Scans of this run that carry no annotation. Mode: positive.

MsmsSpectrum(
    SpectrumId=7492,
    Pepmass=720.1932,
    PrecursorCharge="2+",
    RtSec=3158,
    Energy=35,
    peak_list=[(921.175,304),(903.174,83),(701.408,44),(698.320,54),(677.321,141),(673.371,66),(655.279,62),(637.354,30),(596.225,43),(561.168,31),(519.173,585),(475.099,32),(433.199,95),(313.216,33),(271.108,999)]
)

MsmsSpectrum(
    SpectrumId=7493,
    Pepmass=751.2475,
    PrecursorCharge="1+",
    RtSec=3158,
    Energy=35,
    peak_list=[(733.393,50),(665.151,39),(589.271,81),(519.154,529),(503.262,82),(463.146,450),(433.211,33),(301.092,999),(286.133,110),(271.132,528),(258.086,50)]
)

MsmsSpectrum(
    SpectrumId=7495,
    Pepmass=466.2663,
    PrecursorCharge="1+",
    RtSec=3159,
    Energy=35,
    peak_list=[(451.289,206),(448.516,700),(438.348,94),(436.040,116),(429.486,162),(424.192,139),(421.918,138),(410.138,118),(376.161,138),(347.290,127),(312.310,161),(305.279,161),(303.295,159),(302.163,299),(298.962,93),(295.163,999),(287.204,423),(274.107,94),(269.226,439),(263.178,172),(251.318,105),(218.045,136),(187.183,229),(152.957,136)]
)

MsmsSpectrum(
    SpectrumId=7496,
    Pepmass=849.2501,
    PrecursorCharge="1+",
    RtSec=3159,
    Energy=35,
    peak_list=[(831.378,328),(830.696,53),(812.957,34),(787.252,102),(601.300,58),(583.229,67),(565.483,33),(519.217,999),(433.200,59),(271.072,591)]
)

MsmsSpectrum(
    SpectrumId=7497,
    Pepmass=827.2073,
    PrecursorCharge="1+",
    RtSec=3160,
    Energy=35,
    peak_list=[(809.313,73),(580.355,35),(579.223,205),(550.282,48),(549.240,329),(520.192,97),(519.145,999),(313.195,36),(309.170,49),(301.144,185),(291.151,64),(272.165,47),(271.088,955)]
)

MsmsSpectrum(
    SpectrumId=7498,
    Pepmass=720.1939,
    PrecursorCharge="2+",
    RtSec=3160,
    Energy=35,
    peak_list=[(921.328,252),(903.123,44),(885.257,40),(702.342,48),(701.245,37),(698.347,46),(677.265,93),(673.374,56),(655.247,37),(561.292,43),(519.163,549),(475.172,34),(433.120,74),(367.254,44),(313.307,72),(271.072,999)]
)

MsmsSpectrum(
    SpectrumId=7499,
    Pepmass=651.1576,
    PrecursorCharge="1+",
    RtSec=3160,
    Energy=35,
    peak_list=[(635.424,102),(634.334,39),(609.355,45),(567.213,85),(566.248,48),(553.349,110),(521.186,755),(520.180,577),(519.149,187),(476.179,34),(435.197,48),(434.303,30),(433.166,41),(333.282,49),(273.160,416),(272.127,737),(271.100,999)]
)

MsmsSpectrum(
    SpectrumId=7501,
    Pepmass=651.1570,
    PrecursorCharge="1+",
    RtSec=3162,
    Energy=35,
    peak_list=[(565.134,68),(520.203,87),(519.184,684),(475.177,36),(433.132,44),(272.137,83),(271.103,999)]
)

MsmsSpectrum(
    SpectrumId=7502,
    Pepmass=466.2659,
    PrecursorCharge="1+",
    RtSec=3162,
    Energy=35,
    peak_list=[(452.448,496),(448.682,304),(439.469,350),(437.536,435),(430.215,464),(427.275,243),(421.145,388),(419.449,393),(406.359,639),(391.238,265),(330.051,221),(327.198,243),(316.724,243),(304.238,222),(295.088,574),(287.114,999),(270.335,203),(269.217,699),(264.969,344),(257.321,243),(251.260,308),(191.000,265),(137.184,457)]
)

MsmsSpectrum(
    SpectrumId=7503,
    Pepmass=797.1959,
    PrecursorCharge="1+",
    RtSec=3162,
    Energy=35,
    peak_list=[(779.371,55),(651.283,35),(549.240,106),(519.148,999),(271.064,765),(261.171,41)]
)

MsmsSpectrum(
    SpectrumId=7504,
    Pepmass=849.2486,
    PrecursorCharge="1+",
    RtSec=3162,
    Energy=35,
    peak_list=[(831.207,358),(787.194,105),(601.293,69),(583.283,111),(561.274,33),(519.243,999),(433.217,70),(271.108,530)]
)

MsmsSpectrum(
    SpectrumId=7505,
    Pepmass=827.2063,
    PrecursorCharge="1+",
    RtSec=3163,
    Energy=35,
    peak_list=[(809.304,80),(741.184,35),(580.166,54),(579.176,207),(561.058,39),(550.244,62),(549.154,353),(520.194,126),(519.096,999),(313.112,31),(302.117,38),(301.165,175),(291.230,75),(272.215,86),(271.038,825)]
)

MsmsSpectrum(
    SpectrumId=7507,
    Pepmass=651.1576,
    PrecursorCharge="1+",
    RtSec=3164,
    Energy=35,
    peak_list=[(565.091,69),(520.126,72),(519.151,687),(475.187,41),(433.128,49),(272.126,69),(271.101,999)]
)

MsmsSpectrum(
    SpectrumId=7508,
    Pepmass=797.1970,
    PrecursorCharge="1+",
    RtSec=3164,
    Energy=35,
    peak_list=[(779.346,36),(549.295,94),(519.149,999),(433.203,48),(271.094,754),(261.078,58)]
)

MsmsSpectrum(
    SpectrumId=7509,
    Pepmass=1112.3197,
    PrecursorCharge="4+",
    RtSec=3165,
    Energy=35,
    peak_list=[(1422.815,804),(1422.012,87),(1379.918,576),(1379.214,508),(1341.916,208),(1341.200,400),(1292.193,999),(1249.099,294),(1248.392,207),(1242.026,69),(1241.093,137),(1204.841,268),(1198.758,369),(1181.503,61),(1180.880,446),(1180.183,137),(1174.899,86),(1151.788,154),(1151.059,185),(1146.335,122),(1145.354,647),(1144.700,72),(1084.405,144),(1083.672,122),(1065.138,179),(1064.479,255),(1027.139,72),(1026.400,109),(993.653,165),(992.616,95),(977.187,76),(927.709,59),(905.640,69),(833.512,89),(828.051,86),(571.454,88)]
)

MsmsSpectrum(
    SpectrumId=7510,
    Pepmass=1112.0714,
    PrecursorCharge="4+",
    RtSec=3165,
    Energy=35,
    peak_list=[(1423.155,284),(1422.520,786),(1379.308,699),(1378.638,78),(1342.014,67),(1341.188,539),(1292.201,831),(1291.394,216),(1248.499,501),(1241.265,156),(1204.934,125),(1204.281,140),(1199.140,91),(1198.510,316),(1181.579,48),(1180.622,500),(1175.094,54),(1174.215,66),(1151.535,101),(1150.712,66),(1146.383,63),(1145.281,999),(1084.499,124),(1083.783,166),(1083.170,77),(1064.652,328),(1026.613,70),(993.629,142),(992.415,96),(905.466,45),(904.635,47),(833.618,51),(828.380,52),(827.596,70),(794.433,58),(571.477,53)]
)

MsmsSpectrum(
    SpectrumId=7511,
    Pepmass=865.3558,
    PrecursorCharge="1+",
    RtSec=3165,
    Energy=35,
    peak_list=[(847.124,999),(837.954,56),(837.172,76),(834.492,177),(832.143,136),(821.463,179),(809.556,66),(789.563,71),(788.595,56),(779.232,57),(776.631,203),(742.458,71),(733.388,81),(731.011,51),(701.609,80),(685.722,51),(662.785,109),(617.668,51),(585.137,52),(569.372,56),(561.296,76),(557.744,81),(554.322,81),(549.472,66),(519.248,157),(443.012,62),(433.082,119),(423.344,76),(415.510,61),(367.016,61),(355.383,61),(300.812,61),(296.249,56),(287.192,71),(279.266,56),(271.086,776)]
)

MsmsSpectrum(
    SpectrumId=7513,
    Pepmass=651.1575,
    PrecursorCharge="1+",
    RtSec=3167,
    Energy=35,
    peak_list=[(565.099,68),(520.277,65),(519.177,691),(475.173,41),(433.149,41),(272.131,65),(271.084,999)]
)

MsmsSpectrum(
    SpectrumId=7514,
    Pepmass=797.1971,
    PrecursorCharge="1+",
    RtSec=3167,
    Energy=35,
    peak_list=[(779.283,42),(549.279,126),(519.218,999),(403.303,30),(313.234,33),(271.104,882),(261.096,36)]
)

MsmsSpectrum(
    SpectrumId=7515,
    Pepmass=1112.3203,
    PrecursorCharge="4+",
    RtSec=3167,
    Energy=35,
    peak_list=[(1423.250,499),(1422.551,338),(1379.642,999),(1378.929,189),(1341.964,229),(1341.260,424),(1292.812,167),(1292.069,863),(1249.315,294),(1248.542,469),(1242.004,120),(1241.068,153),(1204.888,400),(1204.207,64),(1199.167,246),(1198.526,269),(1181.486,79),(1180.686,656),(1174.459,102),(1151.631,226),(1150.971,68),(1145.799,401),(1145.139,586),(1084.214,426),(1065.004,290),(1064.290,94),(1027.229,72),(1026.426,155),(993.641,118),(992.837,126),(977.250,65),(905.651,92),(833.536,113),(828.254,107),(701.624,71),(571.592,65)]
)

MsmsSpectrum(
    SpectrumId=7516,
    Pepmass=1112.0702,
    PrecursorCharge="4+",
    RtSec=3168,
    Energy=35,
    peak_list=[(1423.157,313),(1422.385,539),(1380.195,52),(1379.349,892),(1378.685,189),(1341.896,132),(1341.119,446),(1292.084,999),(1291.167,60),(1248.708,543),(1247.874,76),(1241.499,135),(1240.455,78),(1205.065,89),(1204.312,120),(1198.559,390),(1180.621,532),(1174.918,59),(1151.828,72),(1151.182,344),(1145.461,690),(1144.740,297),(1083.833,318),(1064.620,416),(1026.954,61),(1026.180,168),(993.665,169),(992.665,81),(991.993,45),(905.613,48),(904.611,64),(833.627,81),(832.551,65),(827.894,59),(701.458,57),(571.578,61)]
)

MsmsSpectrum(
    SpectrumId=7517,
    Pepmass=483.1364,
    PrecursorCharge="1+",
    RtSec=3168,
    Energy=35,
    peak_list=[(468.793,47),(466.049,313),(465.301,976),(462.104,228),(446.730,153),(439.156,999),(437.478,189),(424.351,61),(421.157,226),(403.385,79),(397.186,56),(395.400,98),(358.948,97),(346.397,65),(333.222,65),(307.223,38),(243.040,47),(241.141,43),(232.965,56)]
)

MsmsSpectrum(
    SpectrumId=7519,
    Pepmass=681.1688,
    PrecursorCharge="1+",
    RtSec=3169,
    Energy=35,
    peak_list=[(663.315,130),(662.440,62),(649.425,83),(648.532,49),(595.214,61),(549.140,538),(505.241,36),(463.214,51),(301.088,999),(286.151,90)]
)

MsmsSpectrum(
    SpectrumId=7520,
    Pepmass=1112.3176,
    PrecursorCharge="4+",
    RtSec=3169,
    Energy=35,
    peak_list=[(1423.333,342),(1422.623,529),(1379.560,999),(1341.808,321),(1341.208,343),(1292.376,471),(1291.746,444),(1248.883,546),(1248.141,111),(1242.082,60),(1241.179,164),(1205.548,55),(1204.644,321),(1199.386,164),(1198.615,363),(1180.975,457),(1180.232,154),(1174.720,106),(1151.935,90),(1151.143,216),(1145.566,887),(1144.778,189),(1084.428,134),(1083.788,133),(1064.749,396),(1026.607,142),(994.636,49),(993.628,155),(992.640,128),(977.623,54),(905.601,73),(904.646,54),(833.538,89),(828.077,85),(701.618,71),(571.341,84)]
)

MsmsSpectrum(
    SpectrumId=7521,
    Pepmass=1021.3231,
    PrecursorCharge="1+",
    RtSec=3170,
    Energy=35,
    peak_list=[(1003.255,59),(975.239,999),(957.326,176),(939.209,177),(890.162,41),(813.256,57),(561.113,33),(519.281,397)]
)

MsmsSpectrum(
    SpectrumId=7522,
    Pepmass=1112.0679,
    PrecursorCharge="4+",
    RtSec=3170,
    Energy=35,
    peak_list=[(1422.738,670),(1421.978,79),(1379.616,548),(1378.979,490),(1378.335,38),(1341.311,414),(1292.116,729),(1291.386,123),(1249.003,309),(1248.283,352),(1241.320,180),(1240.048,39),(1204.394,295),(1198.869,202),(1198.223,201),(1180.569,570),(1174.541,152),(1151.917,111),(1150.981,294),(1145.424,999),(1083.952,215),(1068.875,42),(1065.029,208),(1064.407,202),(1026.542,107),(993.578,181),(992.575,119),(927.398,43),(905.601,50),(904.588,70),(833.550,60),(832.480,42),(828.288,46),(701.501,48),(571.440,77),(570.355,53)]
)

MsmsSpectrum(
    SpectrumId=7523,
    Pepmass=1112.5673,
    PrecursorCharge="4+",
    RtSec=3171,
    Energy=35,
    peak_list=[(1423.128,742),(1422.334,64),(1379.857,999),(1379.041,127),(1341.896,457),(1341.284,255),(1292.401,903),(1291.672,72),(1249.336,424),(1248.584,199),(1242.409,51),(1241.605,147),(1205.074,293),(1199.293,297),(1198.542,170),(1181.298,540),(1180.526,243),(1175.424,56),(1151.860,215),(1151.238,122),(1145.664,930),(1084.847,88),(1084.066,242),(1064.999,458),(1064.161,68),(1026.922,147),(994.669,53),(993.591,189),(992.516,99),(977.610,113),(928.100,47),(905.550,117),(833.623,77),(828.210,84),(701.559,73),(571.530,88)]
)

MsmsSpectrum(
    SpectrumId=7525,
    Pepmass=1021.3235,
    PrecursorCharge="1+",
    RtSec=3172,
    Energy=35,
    peak_list=[(975.305,999),(974.658,58),(957.324,158),(939.137,187),(813.296,63),(727.425,43),(709.350,32),(691.241,37),(519.168,387)]
)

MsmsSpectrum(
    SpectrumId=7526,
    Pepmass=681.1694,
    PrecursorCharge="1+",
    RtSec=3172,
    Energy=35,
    peak_list=[(663.283,117),(662.367,81),(649.416,135),(648.382,43),(645.308,47),(631.393,34),(595.141,75),(549.226,523),(505.193,49),(463.092,49),(319.202,36),(301.126,999),(286.113,95)]
)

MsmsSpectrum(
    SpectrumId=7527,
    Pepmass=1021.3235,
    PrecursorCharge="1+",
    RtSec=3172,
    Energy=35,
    peak_list=[(1003.511,44),(976.236,549),(975.230,999),(958.368,130),(957.199,245),(940.340,85),(939.253,206),(921.175,43),(813.321,40),(727.233,73),(709.256,56),(561.143,37),(520.254,83),(519.119,464),(379.246,45)]
)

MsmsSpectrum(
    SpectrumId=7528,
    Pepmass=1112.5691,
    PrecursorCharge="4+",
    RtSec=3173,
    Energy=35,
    peak_list=[(1423.129,819),(1422.346,87),(1380.215,373),(1379.454,809),(1341.863,607),(1341.197,87),(1292.406,999),(1291.492,60),(1249.058,530),(1248.371,120),(1241.595,159),(1205.334,212),(1204.580,197),(1199.190,319),(1198.561,185),(1181.019,903),(1175.081,70),(1151.869,210),(1151.252,135),(1145.895,628),(1145.238,393),(1084.743,108),(1084.108,245),(1065.172,422),(1064.417,101),(1027.380,68),(1026.651,97),(994.698,54),(993.624,205),(992.625,94),(977.156,72),(905.547,83),(904.769,71),(833.573,94),(701.512,104),(571.517,84)]
)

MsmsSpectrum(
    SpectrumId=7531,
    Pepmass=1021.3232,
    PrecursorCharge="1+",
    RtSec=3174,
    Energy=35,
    peak_list=[(1003.035,32),(975.313,999),(974.649,56),(957.222,250),(939.339,251),(813.255,69),(727.320,66),(709.300,43),(691.279,60),(519.183,384)]
)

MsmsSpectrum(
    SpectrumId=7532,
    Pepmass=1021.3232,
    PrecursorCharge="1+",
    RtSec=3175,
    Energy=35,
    peak_list=[(1003.243,30),(976.190,125),(975.204,999),(957.302,214),(939.188,170),(813.178,80),(727.333,67),(691.253,32),(519.131,354)]
)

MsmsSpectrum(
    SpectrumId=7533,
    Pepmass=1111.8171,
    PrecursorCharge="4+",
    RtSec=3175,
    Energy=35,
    peak_list=[(1423.598,189),(1422.967,530),(1422.341,82),(1380.040,613),(1379.370,572),(1341.870,527),(1292.450,999),(1249.134,432),(1248.449,128),(1242.440,55),(1241.509,175),(1205.438,127),(1204.697,220),(1199.394,268),(1198.630,195),(1181.043,672),(1180.267,67),(1175.434,58),(1174.708,100),(1151.688,238),(1146.096,314),(1145.412,645),(1084.838,127),(1084.122,153),(1065.132,421),(1064.367,65),(1026.870,125),(993.606,177),(992.651,74),(977.803,66),(905.574,108),(904.751,58),(833.559,80),(827.985,74),(701.529,64),(571.504,99)]
)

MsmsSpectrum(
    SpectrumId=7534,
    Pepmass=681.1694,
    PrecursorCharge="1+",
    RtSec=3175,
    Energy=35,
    peak_list=[(663.397,158),(662.298,81),(649.387,139),(648.292,62),(645.411,42),(631.307,38),(595.300,71),(549.211,519),(505.176,39),(463.102,45),(319.257,34),(301.196,999),(286.098,95),(275.114,50)]
)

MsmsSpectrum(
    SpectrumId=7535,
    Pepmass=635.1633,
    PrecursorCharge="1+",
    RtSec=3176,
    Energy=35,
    peak_list=[(617.352,58),(606.263,38),(602.270,86),(549.152,55),(503.225,962),(487.286,32),(417.134,64),(255.054,999)]
)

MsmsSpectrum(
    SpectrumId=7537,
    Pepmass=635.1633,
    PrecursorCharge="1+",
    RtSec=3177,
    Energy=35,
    peak_list=[(617.396,42),(606.171,38),(602.266,66),(549.144,46),(503.166,928),(459.153,31),(417.099,59),(255.071,999)]
)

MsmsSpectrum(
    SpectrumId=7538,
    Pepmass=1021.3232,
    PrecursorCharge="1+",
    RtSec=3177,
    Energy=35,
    peak_list=[(976.311,61),(975.170,999),(957.311,201),(939.234,165),(921.329,30),(813.183,61),(727.181,46),(709.228,32),(519.172,355)]
)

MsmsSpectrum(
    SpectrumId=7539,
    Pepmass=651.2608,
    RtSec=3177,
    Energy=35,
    peak_list=[(565.205,58),(519.169,633),(475.184,35),(433.164,43),(271.103,999)]
)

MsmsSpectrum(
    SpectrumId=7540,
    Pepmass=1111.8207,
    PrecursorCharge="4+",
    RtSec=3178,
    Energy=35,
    peak_list=[(1422.538,539),(1421.922,360),(1379.162,999),(1378.446,164),(1341.230,413),(1340.348,142),(1292.103,365),(1291.454,640),(1290.795,50),(1249.054,53),(1248.355,667),(1247.618,82),(1241.946,64),(1241.185,108),(1204.354,273),(1198.772,155),(1198.076,434),(1180.442,631),(1179.760,138),(1174.369,61),(1151.479,62),(1150.871,266),(1145.679,156),(1144.832,957),(1083.580,310),(1064.996,149),(1064.194,463),(1054.988,54),(1025.896,89),(993.633,160),(992.754,139),(976.857,67),(905.549,137),(833.533,66),(701.526,51),(571.557,61)]
)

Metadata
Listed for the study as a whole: Petroselinum crispum, blank sample
Mass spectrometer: LTQ-FT (Thermo Fisher Scientific)
Sample: cultivar: Paramount; treatment: cultivation shelf grown, 15N labeled; tissue: shoot; organism: Petroselinum crispum
Project: LC-MS analysis of parsley
Repository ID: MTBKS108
